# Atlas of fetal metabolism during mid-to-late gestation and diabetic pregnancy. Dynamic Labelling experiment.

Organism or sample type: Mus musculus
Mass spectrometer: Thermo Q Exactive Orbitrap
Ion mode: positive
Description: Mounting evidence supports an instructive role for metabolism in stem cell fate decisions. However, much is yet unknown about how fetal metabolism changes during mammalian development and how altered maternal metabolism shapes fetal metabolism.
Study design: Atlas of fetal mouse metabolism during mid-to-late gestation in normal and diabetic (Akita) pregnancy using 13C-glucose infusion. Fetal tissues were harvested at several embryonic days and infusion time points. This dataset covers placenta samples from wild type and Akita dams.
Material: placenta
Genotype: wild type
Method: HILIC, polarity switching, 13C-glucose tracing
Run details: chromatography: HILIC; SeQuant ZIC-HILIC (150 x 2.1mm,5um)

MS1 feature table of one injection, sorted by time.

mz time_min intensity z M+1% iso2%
259.0920 7.73 2.1e4 - - -
234.0426 7.73 2.0e4 - - -
293.0980 7.73 1.9e4 - - -
154.0497 7.73 1.7e4 - - -
204.0327 7.73 1.5e4 - - -
922.2218 7.73 1.5e4 - - -
380.1183 7.73 1.4e4 - - -
296.0602 7.73 1.4e4 - - -
277.1028 7.73 1.3e4 - - -
131.0815 7.73 1.2e4 - - -
292.0456 7.73 1.2e4 - - -
198.1125 7.73 1.1e4 - - -
111.0444 7.73 1.1e4 - - -
275.0805 7.73 1.1e4 - - -
173.1367 7.73 9.8e3 - - -
143.0814 7.73 9.3e3 - - -
136.0755 7.73 7.6e3 - - -
101.0601 7.78 1.1e5 - - -
581.1612 7.78 1.0e5 - - -
100.0761 7.78 1.0e5 - - -
266.1230 7.78 9.7e4 - - -
597.1231 7.78 8.3e4 1 24 -
635.1571 7.78 5.2e4 1 29 -
202.0709 7.78 5.2e4 - - -
884.1903 7.78 4.8e4 - - -
142.0862 7.78 3.4e4 - - -
222.1072 7.78 3.4e4 - - -
361.1823 7.78 3.3e4 - - -
121.0285 7.78 3.0e4 - - -
197.0441 7.78 2.9e4 - - -
128.0707 7.78 2.7e4 - - -
326.0301 7.78 2.7e4 - - -
868.2267 7.78 2.7e4 - - -
146.9802 7.78 2.6e4 - - -
344.0652 7.78 2.4e4 - - -
167.0337 7.78 2.2e4 - - -
330.0794 7.78 1.8e4 - - -
361.1710 7.78 1.7e4 - - -
673.3495 7.78 1.7e4 - - -
248.1126 7.78 1.5e4 - - -
240.1422 7.78 1.5e4 - - -
214.0709 7.78 1.4e4 - - -
212.0608 7.78 1.3e4 - - -
156.0655 7.78 1.2e4 - - -
215.1024 7.78 9.8e3 - - -
170.0810 7.78 9.5e3 - - -
124.0510 7.78 8.6e3 - - -
473.1188 7.84 1.5e5 1 18 -
190.0707 7.84 1.2e5 - - -
412.1122 7.84 1.2e5 - - -
88.0762 7.84 9.7e4 - - -
88.0398 7.84 8.9e4 - - -
154.0444 7.84 8.2e4 - - -
363.1356 7.84 7.9e4 - - -
227.1134 7.84 7.0e4 - - -
172.0603 7.84 5.6e4 - - -
316.0759 7.84 4.8e4 - - -
249.1441 7.84 3.8e4 - - -
455.1100 7.84 3.2e4 - - -
204.1341 7.84 3.1e4 - - -
112.0508 7.84 3.1e4 - - -
276.1186 7.84 2.7e4 - - -
559.1765 7.84 2.6e4 - - -
190.0254 7.84 2.6e4 - - -
213.1231 7.84 2.6e4 - - -
190.0143 7.84 2.5e4 - - -
212.0534 7.84 2.2e4 - - -
198.0889 7.84 2.2e4 - - -
906.1709 7.84 1.6e4 - - -
370.0711 7.84 1.5e4 - - -
252.1438 7.84 1.4e4 - - -
212.1277 7.84 1.3e4 - - -
318.1291 7.84 1.1e4 - - -
280.0963 7.84 9.4e3 - - -
124.0870 7.84 7.7e3 - - -
76.0399 7.89 1.5e5 - - -
473.1601 7.89 1.2e5 - - -
568.1837 7.89 9.4e4 1 24 -
503.1294 7.89 8.4e4 - - -
203.1135 7.89 4.8e4 - - -
135.0222 7.89 4.7e4 - - -
150.0757 7.89 4.6e4 - - -
245.1127 7.89 3.1e4 - - -
619.1046 7.89 2.5e4 - - -
448.1200 7.89 2.3e4 - - -
116.1071 7.89 2.1e4 - - -
212.1117 7.89 2.0e4 - - -
521.1429 7.89 1.9e4 - - -
657.1379 7.89 1.8e4 - - -
231.1337 7.89 1.8e4 - - -
323.1805 7.89 1.6e4 - - -
435.1269 7.94 1.8e5 1 18 -
148.0665 7.94 1.2e5 - - -
198.0523 7.94 1.2e5 - - -
119.0582 7.94 1.0e5 - - -
148.0537 7.94 1.0e5 - - -
131.0338 7.94 8.4e4 - - -
332.0380 7.94 8.0e4 - - -
175.1075 7.94 7.6e4 - - -
427.1501 7.94 7.2e4 - - -
